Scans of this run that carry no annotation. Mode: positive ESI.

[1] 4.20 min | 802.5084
# mz,relative abundance
59.0611,0.02
59.0700,0.01
184.0739,0.11
185.0807,0.01
413.2695,0.05
619.4657,0.01
680.7186,0.01
742.5399,0.04
742.9130,0.04
743.4545,0.06
802.5120,1.00

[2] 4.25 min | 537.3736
# mz,relative abundance
59.0635,0.02
88.1185,0.02
135.1131,0.01
195.1375,0.01
281.0462,0.01
335.2597,0.01
364.1663,0.02
365.1797,0.02
415.0401,0.01
417.2901,0.06
419.2448,0.01
433.2895,0.03
435.3033,0.03
438.3875,0.01
455.3481,0.02
459.4288,0.01
463.3706,0.01
477.2041,0.01
477.3518,0.02
477.3752,0.01
501.4818,0.02
505.3837,0.02
505.4211,0.03
519.4088,0.01
519.4362,0.01
519.4973,0.01
520.1459,0.03
537.3746,1.00

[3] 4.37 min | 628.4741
# mz,relative abundance
104.1097,0.05
133.0624,0.05
133.0845,0.01
146.9798,0.03
177.0897,0.26
291.2314,0.01
355.2176,0.02
415.2315,0.05
415.2443,0.02
423.3961,0.03
482.8655,0.02
485.3461,0.04
525.3413,0.01
546.3558,0.02
568.8749,0.02
569.3566,0.58
611.4314,0.13
611.4828,0.05
628.4760,1.00

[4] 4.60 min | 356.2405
# mz,relative abundance
57.0726,0.05
71.0834,0.03
86.0975,0.04
91.0520,0.03
95.0845,0.03
121.0270,0.08
149.0247,0.40
162.9449,0.15
180.9541,0.05
262.2513,0.11
339.3438,0.62
339.3661,0.07
347.2384,0.22
356.2391,1.00

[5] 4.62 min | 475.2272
# mz,relative abundance
147.0188,0.09
148.0242,0.02
148.1189,0.03
149.0261,0.03
165.0288,0.03
306.0369,0.02
307.0412,0.03
362.1021,0.03
363.1001,0.07
363.1706,0.04
417.1566,0.07
418.1607,0.27
419.1624,1.00
419.2545,0.02
475.2239,0.48

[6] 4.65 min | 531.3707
# mz,relative abundance
59.0617,0.11
119.0853,0.02
413.2696,0.02
531.3705,1.00

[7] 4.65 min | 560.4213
# mz,relative abundance
88.0748,0.01
88.1130,0.29
95.0905,0.01
361.1933,0.01
397.2916,0.01
473.3140,0.02
507.4690,0.02
525.3496,0.01
560.4227,1.00

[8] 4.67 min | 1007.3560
# mz,relative abundance
104.1073,0.01
639.3336,0.04
643.2976,0.18
695.5084,0.07
697.4005,0.10
697.4141,0.17
895.2076,0.12
895.2324,0.31
951.3002,0.33
1007.3532,1.00

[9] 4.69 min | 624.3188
# mz,relative abundance
216.1463,0.01
223.0509,0.02
224.0540,0.02
225.0568,0.02
271.2039,0.01
272.2076,0.02
273.2117,0.01
279.1127,0.01
280.1169,0.02
281.1206,0.02
282.1230,0.01
335.1770,0.01
336.1790,0.02
337.1809,0.02
338.1856,0.01
399.0636,0.01
435.1581,0.02
436.1594,0.01
454.1235,0.01
455.1260,0.04
456.1306,0.03
510.1869,0.02
511.1884,0.10
512.1922,0.14
567.2520,0.04
568.2551,0.11
622.3093,0.01
624.3175,1.00

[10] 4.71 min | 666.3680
# mz,relative abundance
335.1764,0.03
433.1537,0.03
453.1212,0.03
509.1836,0.14
565.2460,0.09
621.3088,1.00
666.3667,0.80

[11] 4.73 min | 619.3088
# mz,relative abundance
223.0616,0.64
271.2120,0.25
279.1153,0.26
509.1890,1.00
517.4678,0.35
565.2462,0.89

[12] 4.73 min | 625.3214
# mz,relative abundance
215.1422,0.02
223.0513,0.09
271.2057,0.05
279.1148,0.08
335.1772,0.07
397.0583,0.02
453.1225,0.12
509.1853,0.44
512.1946,0.04
513.1959,0.05
565.2473,1.00
569.2578,0.05
625.3209,0.53

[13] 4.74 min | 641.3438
# mz,relative abundance
280.1175,0.02
336.1798,0.02
337.1820,0.02
455.1271,0.04
456.1311,0.03
510.1873,0.03
511.1902,0.13
512.1933,0.18
567.2529,0.06
568.2554,0.16
623.3150,0.04
624.3185,1.00
641.3445,0.13

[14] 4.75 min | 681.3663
# mz,relative abundance
213.1644,0.02
215.1437,0.06
223.0525,0.10
241.1956,0.03
243.1748,0.02
271.2065,0.14
279.1154,0.15
335.1781,0.23
397.0609,0.04
453.1236,0.21
509.1854,0.57
565.2484,0.65
619.3117,0.04
621.3102,1.00
622.3387,0.03
681.3710,0.05

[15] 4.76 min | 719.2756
# mz,relative abundance
184.0730,0.20
215.1453,0.01
223.0540,0.03
271.2062,0.02
279.1144,0.02
297.1271,0.01
335.1791,0.02
367.0973,0.01
385.1065,0.01
397.0602,0.02
451.1538,0.01
453.1242,0.06
463.3241,0.01
465.3455,0.01
509.1864,0.12
565.2468,0.03
603.2073,0.01
643.2959,0.01
659.2516,0.02
677.2616,0.02
701.5565,0.01
701.5966,0.01
716.9804,0.01
719.2778,1.00

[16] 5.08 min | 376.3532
# mz,relative abundance
98.9762,0.02
232.9616,0.01
235.0627,0.02
256.9633,0.50
274.9765,0.13
292.9794,0.01
292.9870,0.03
298.8978,0.02
316.8923,0.04
317.0232,0.02
341.3076,0.01
353.1335,0.01
359.3085,0.01
376.3540,1.00

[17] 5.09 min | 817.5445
# mz,relative abundance
163.1106,0.06
179.1056,0.02
184.0720,0.01
219.1738,0.14
264.2683,0.01
364.1879,0.02
470.2260,0.06
475.2654,0.01
492.4773,0.01
526.2914,0.07
576.2701,0.10
582.3523,0.02
614.3226,0.01
632.3326,0.17
638.4437,0.01
688.3937,0.43
697.5224,0.03
713.4950,0.03
744.4572,0.15
757.4753,0.01
758.5168,0.01
800.5207,0.06
817.5485,1.00

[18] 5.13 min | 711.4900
# mz,relative abundance
146.9811,0.04
252.2340,0.03
474.4622,0.11
492.4764,0.06
514.4584,1.00
528.4701,0.05
638.4512,0.45
652.4720,0.07
697.5282,0.06
711.4997,0.34

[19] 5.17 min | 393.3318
# mz,relative abundance
57.0722,0.03
71.0860,0.03
121.0288,0.03
123.1202,0.06
137.1312,0.03
149.0232,1.00
150.0260,0.73
151.0284,0.48
167.0326,0.13
168.0382,0.07
169.0416,0.08
184.0735,0.04
244.8806,0.03
280.1647,0.07
281.1628,0.09
393.3329,0.89

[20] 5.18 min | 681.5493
# mz,relative abundance
453.1174,0.01
468.4746,0.02
474.4675,0.02
492.4800,0.02
498.4861,0.16
509.1815,0.01
565.2449,0.02
621.3063,0.05
622.4773,0.34
681.5513,1.00

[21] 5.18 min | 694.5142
# mz,relative abundance
86.0982,0.01
184.0733,0.01
252.2331,0.01
264.2650,0.01
280.2625,0.02
346.0138,0.01
357.2507,0.01
448.7841,0.02
449.2832,0.01
468.4767,0.01
474.4680,0.10
475.4722,0.02
492.4767,0.13
493.4805,0.02
498.4897,0.01
579.5298,0.02
624.4080,0.01
628.3986,0.01
636.4139,0.01
654.4137,0.03
655.4218,0.01
664.9798,0.07
665.4846,0.05
692.2806,0.01
692.7980,0.01
694.5172,1.00

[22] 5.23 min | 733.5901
# mz,relative abundance
124.9999,0.02
184.0726,0.55
455.3112,0.01
465.3450,0.02
673.3686,0.01
674.4196,0.01
675.5422,0.46
715.5729,0.04
733.5847,1.00

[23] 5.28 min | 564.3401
# mz,relative abundance
203.1424,0.02
219.1738,0.63
260.1641,0.23
303.1695,0.01
346.1760,0.45
564.3427,1.00

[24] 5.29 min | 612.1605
# mz,relative abundance
207.0311,0.06
223.0639,0.29
225.0458,0.07
281.0504,1.00
285.0097,0.02
297.0825,0.49
299.0618,0.33
355.0684,0.84
357.0670,0.07
373.0717,0.19
487.0508,0.06
595.1321,0.21
595.3168,0.21
612.1689,0.68

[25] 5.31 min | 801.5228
# mz,relative abundance
146.9807,0.01
184.0726,0.04
185.0743,0.01
219.1727,0.01
444.2168,0.01
445.2172,0.01
500.4833,0.01
503.3005,0.01
540.4742,0.13
596.4754,0.01
617.4528,0.03
618.4568,0.13
664.4672,0.07
682.4365,0.01
723.5396,0.02
739.5092,0.02
741.4410,0.01
741.5150,0.01
742.4500,0.12
772.0176,0.01
783.5696,0.01
801.5234,1.00

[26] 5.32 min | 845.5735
# mz,relative abundance
184.0727,1.00
185.0759,0.17
217.1577,0.20
219.1720,0.48
505.2928,0.15
564.3401,0.57
662.4861,0.23
664.4601,0.29
665.4755,0.12
723.5406,0.67
723.5574,0.16
724.5497,0.30
741.5144,0.61
784.5596,0.19
785.4829,0.13
785.5106,0.13
785.5442,0.06
785.5699,0.13
786.4692,1.00
787.5866,0.19
789.4750,0.13
822.4977,0.50
827.5148,0.32
827.6042,0.26

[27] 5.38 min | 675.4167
# mz,relative abundance
184.0725,1.00
657.5311,0.03
675.4209,0.41

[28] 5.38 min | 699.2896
# mz,relative abundance
119.0856,0.14
120.0880,0.04
146.9812,0.05
184.0728,0.08
494.4924,0.05
515.4670,0.03
516.4702,0.61
520.3659,0.05
638.4537,0.06
639.1590,0.04
639.4566,0.11
640.3523,0.03
640.4642,1.00
654.4454,0.32
654.4739,0.04
697.5417,0.03

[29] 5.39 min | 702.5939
# mz,relative abundance
124.9996,0.03
184.0726,1.00
185.0755,0.28
684.5501,0.05
700.2991,0.02

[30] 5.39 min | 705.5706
# mz,relative abundance
125.0000,0.04
184.0732,0.82
185.0753,0.24
186.0773,0.13
187.0831,0.07
702.5479,0.04
705.5695,1.00

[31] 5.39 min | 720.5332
# mz,relative abundance
86.0967,0.01
184.0726,0.03
185.0753,0.01
262.2545,0.01
280.2620,0.02
346.0092,0.01
461.7893,0.02
462.2914,0.01
500.4798,0.08
501.4818,0.02
518.4921,0.08
519.4982,0.02
621.3430,0.07
654.4146,0.02
663.4299,0.01
680.4396,0.03
681.4348,0.01
690.9923,0.07
691.4931,0.04
720.5326,1.00

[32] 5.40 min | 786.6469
# mz,relative abundance
71.0756,0.01
86.0971,0.09
184.0725,0.33
185.0757,0.01
198.0866,0.04
219.1738,0.03
313.2742,0.01
337.2727,0.02
350.1704,0.05
568.3371,0.05
600.5045,0.05
603.5179,0.03
617.3070,0.01
664.4728,0.01
667.4719,0.01
701.5578,0.01
715.5713,0.03
723.5412,0.05
725.5405,0.01
726.4797,0.03
726.5140,0.02
726.9915,0.01
727.4329,0.01
727.4767,0.01
728.5175,0.05
769.4988,0.01
784.1078,0.02
786.6430,1.00

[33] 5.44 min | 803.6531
# mz,relative abundance
184.0727,0.49
185.0779,0.02
413.2648,0.17
619.4550,0.01
620.4654,0.03
702.5564,0.01
723.5416,0.02
724.5463,0.02
743.4669,0.02
744.4584,0.04
785.5938,0.02
785.6438,0.02
786.5001,0.01
801.0547,0.02
803.6620,1.00

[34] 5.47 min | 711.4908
# mz,relative abundance
146.9812,0.02
528.4737,0.62
652.4666,1.00

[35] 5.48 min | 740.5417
# mz,relative abundance
88.1135,0.04
162.9559,0.07
184.0733,0.13
540.4747,0.49
556.4966,0.06
557.4466,0.10
557.5064,0.47
664.4688,0.24
680.4361,0.08
681.4425,1.00
681.4990,0.20
723.5315,0.04
723.5565,0.05
738.0978,0.05
738.1592,0.05

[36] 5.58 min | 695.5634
# mz,relative abundance
184.0732,0.01
482.4883,0.02
488.4897,0.01
506.4966,0.02
512.5008,0.17
580.5411,0.01
636.4922,0.32
693.3188,0.01
695.5670,1.00

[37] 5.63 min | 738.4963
# mz,relative abundance
184.0724,0.17
439.2016,0.02
549.4822,0.02
555.4927,0.18
597.4863,1.00
679.4843,0.23
723.5356,0.03
724.5485,0.03

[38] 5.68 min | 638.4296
# mz,relative abundance
88.1125,0.05
223.0513,0.02
271.2088,0.04
279.1161,0.03
321.0304,0.03
335.1758,0.04
397.0581,0.03
433.1568,0.03
453.1205,0.11
509.1867,0.30
565.2439,0.16
582.2491,0.02
606.4167,0.04
619.3173,0.02
621.3074,1.00
638.4308,0.49

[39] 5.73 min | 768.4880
# mz,relative abundance
86.0978,0.01
124.9998,0.01
162.9563,0.03
184.0731,0.29
547.4802,0.01
585.4299,0.02
585.4904,0.02
627.5483,0.01
709.4197,0.26
766.0797,0.02
768.4953,1.00

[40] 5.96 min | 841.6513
# mz,relative abundance
86.0975,0.05
184.0728,0.07
185.0758,0.01
198.0886,0.02
658.4845,0.01
770.5670,0.08
782.4850,0.01
782.5647,0.05
783.5703,0.41
802.5289,0.02
804.5502,0.02
811.5315,0.01
841.6393,1.00

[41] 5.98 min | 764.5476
# mz,relative abundance
184.0723,0.36
337.2727,0.12
542.4896,0.05
579.5376,0.03
621.4838,0.04
623.5023,1.00
666.4842,0.05
706.5367,0.13
725.5547,0.27
726.5640,0.04
745.4758,0.06
756.5406,0.04

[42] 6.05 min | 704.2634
# mz,relative abundance
124.9997,0.03
184.0733,1.00
185.0763,0.22
686.5686,0.03

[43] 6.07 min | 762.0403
# mz,relative abundance
125.0003,0.06
164.0078,0.02
166.0640,0.02
184.0736,0.77
185.0742,0.02
262.2582,0.02
478.3294,0.06
489.2818,0.02
502.3307,0.04
502.4905,0.02
524.4759,0.02
528.5205,0.03
546.5276,0.04
557.4942,0.03
573.4832,0.07
579.4930,0.13
599.5060,0.04
621.4856,0.19
682.4550,0.03
701.2234,0.02
703.4698,0.24
708.4680,0.03
709.4637,0.04
719.4626,0.10
732.5010,0.02
760.0588,0.02
762.0450,1.00

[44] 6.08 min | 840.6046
# mz,relative abundance
184.0722,0.38
655.5606,0.06
657.4875,0.05
757.5688,0.03
781.4714,0.05
782.5666,1.00
832.5946,0.02
837.8384,0.05
840.6062,0.43

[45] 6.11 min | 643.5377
# mz,relative abundance
135.0848,0.02
163.1130,0.03
165.0894,0.09
175.1125,0.02
184.0773,0.02
205.1214,0.02
264.2647,0.02
343.2477,0.02
356.3312,0.05
429.3724,1.00
447.3805,0.11
525.8954,0.03
597.5296,0.10
607.5085,0.09
625.5176,0.41
641.4459,0.04

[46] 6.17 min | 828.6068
# mz,relative abundance
146.9814,0.04
184.0728,0.04
623.5019,0.11
645.4844,0.92
769.4767,1.00
825.8748,0.03

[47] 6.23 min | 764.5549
# mz,relative abundance
184.0732,0.22
579.5341,0.32
623.5029,0.75
764.5469,1.00

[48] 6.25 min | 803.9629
# mz,relative abundance
146.9811,0.06
184.0728,0.08
313.2729,0.02
489.2361,0.03
599.5021,0.10
621.4842,1.00
745.4771,0.98

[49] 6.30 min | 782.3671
# mz,relative abundance
86.0979,0.04
125.0002,0.08
184.0729,1.00
184.9571,0.09
496.3388,0.05
526.3286,0.02
780.0518,0.14

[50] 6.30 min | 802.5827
# mz,relative abundance
125.0004,0.09
166.0619,0.04
184.0729,0.94
185.0791,0.02
219.1729,0.04
478.3295,0.07
496.3365,0.04
502.3315,0.03
526.3283,0.08
552.3320,0.02
599.5110,0.02
617.5410,0.02
674.4263,0.02
782.5661,0.31
802.5909,1.00

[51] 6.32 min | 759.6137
# mz,relative abundance
86.0979,0.04
124.9999,0.08
184.0725,1.00
184.9566,0.08
185.0747,0.30
497.3418,0.03
757.1293,0.11

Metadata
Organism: Homo sapiens
Preparation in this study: Serum lipid extraction.
Run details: method: LC-QTOF positive mode; material: serum; clinical group: secondary progressive multiple sclerosis
Dataset: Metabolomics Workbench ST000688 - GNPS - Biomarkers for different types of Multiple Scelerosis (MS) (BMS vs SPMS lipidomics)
